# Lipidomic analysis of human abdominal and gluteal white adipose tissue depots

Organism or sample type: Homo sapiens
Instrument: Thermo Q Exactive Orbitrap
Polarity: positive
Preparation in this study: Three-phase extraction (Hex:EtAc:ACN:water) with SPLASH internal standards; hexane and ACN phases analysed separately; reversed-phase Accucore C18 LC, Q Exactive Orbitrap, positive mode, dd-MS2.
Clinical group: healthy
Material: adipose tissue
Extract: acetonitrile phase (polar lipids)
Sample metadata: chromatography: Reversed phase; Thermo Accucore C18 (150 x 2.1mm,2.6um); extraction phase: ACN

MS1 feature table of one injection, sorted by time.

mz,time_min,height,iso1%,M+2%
436.8594,31.15,7.0e4,-,-
337.2355,31.20,1.1e5,-,-
276.8789,31.20,6.1e4,-,-
658.5114,31.24,1.6e5,-,-
270.2797,31.24,1.4e5,-,-
330.0091,31.24,1.4e5,-,-
269.2481,31.24,1.2e5,-,-
701.7945,31.24,6.1e4,-,-
401.2184,31.29,1.3e5,-,-
740.7662,31.29,9.4e4,-,-
267.1583,31.29,8.7e4,-,-
537.1673,31.29,7.3e4,-,-
353.2306,31.29,7.2e4,-,-
531.4094,31.29,6.9e4,-,-
390.3225,31.29,6.3e4,-,-
832.2421,31.29,5.9e4,-,-
684.8045,31.33,2.0e5,-,-
402.3583,31.33,6.3e4,-,-
252.2042,31.33,6.3e4,-,-
532.3858,31.33,6.1e4,-,-
601.4722,31.33,5.8e4,-,-
469.3302,31.38,2.5e5,-,-
293.1965,31.38,1.4e5,-,-
285.2430,31.38,1.2e5,-,-
615.4871,31.38,9.4e4,-,-
767.7853,31.38,8.1e4,-,-
283.1527,31.38,7.4e4,-,-
664.8872,31.38,7.0e4,-,-
363.1720,31.38,6.5e4,-,-
427.2461,31.38,6.3e4,-,-
281.2118,31.38,6.1e4,-,-
256.2641,31.42,1.9e5,-,-
460.3643,31.42,1.4e5,-,-
363.3112,31.42,1.0e5,-,-
370.2957,31.42,9.8e4,-,-
810.7522,31.42,8.2e4,-,-
846.4861,31.42,7.4e4,-,-
659.5145,31.42,6.5e4,-,-
886.7693,31.46,1.4e5,-,-
269.1751,31.46,8.3e4,-,-
546.9158,31.46,7.2e4,-,-
908.7913,31.46,6.6e4,-,-
311.1273,31.46,6.6e4,-,-
794.7243,31.46,6.5e4,-,-
552.5078,31.46,6.5e4,-,-
692.9187,31.46,6.3e4,-,-
544.4235,31.46,6.1e4,-,-
546.8325,31.51,4.2e5,-,-
312.3267,31.51,1.6e5,-,-
552.1982,31.51,1.0e5,-,-
522.3860,31.51,9.7e4,-,-
439.1512,31.51,6.9e4,-,-
966.7847,31.51,6.7e4,-,-
505.8642,31.55,2.7e5,-,-
255.2324,31.55,1.8e5,-,-
420.9689,31.55,1.1e5,-,-
742.7630,31.55,9.8e4,-,-
381.2257,31.55,9.8e4,-,-
470.3338,31.55,8.6e4,-,-
638.3098,31.55,7.4e4,-,-
310.2376,31.55,6.6e4,-,-
513.4202,31.60,1.1e5,-,-
493.1232,31.60,6.8e4,-,-
712.6094,31.60,6.2e4,-,-
478.8449,31.64,4.3e5,-,-
682.8073,31.64,3.0e5,-,-
646.3812,31.64,3.0e5,-,-
394.3024,31.64,2.3e5,-,-
956.7549,31.64,8.3e4,-,-
356.2892,31.64,7.5e4,-,-
642.5334,31.64,7.3e4,-,-
271.1158,31.64,7.1e4,-,-
687.2025,31.64,7.0e4,-,-
475.4156,31.64,6.4e4,-,-
283.2637,31.69,2.0e5,-,-
305.1732,31.69,7.6e4,-,-
341.0942,31.69,6.5e4,-,-
331.0028,31.73,4.0e5,-,-
252.9977,31.73,2.1e5,-,-
265.2168,31.73,1.3e5,-,-
571.4615,31.73,1.2e5,-,-
383.3164,31.73,7.9e4,-,-
839.7534,31.73,7.6e4,-,-
426.2190,31.73,7.6e4,-,-
773.2759,31.73,6.5e4,-,-
313.1627,31.73,6.2e4,-,-
829.8126,31.73,5.9e4,-,-
267.2324,31.73,5.7e4,-,-
614.8199,31.77,3.5e5,-,-
336.1294,31.77,3.5e5,-,-
750.7948,31.77,2.5e5,-,-
488.9567,31.77,1.5e5,-,-
674.7757,31.77,1.3e5,-,-
464.9124,31.77,1.0e5,-,-
541.4517,31.77,8.3e4,-,-
808.7530,31.77,7.7e4,-,-
699.5971,31.77,7.4e4,-,-
363.1721,31.77,6.9e4,-,-
523.4734,31.77,6.4e4,-,-
496.4220,31.82,2.7e5,39,-
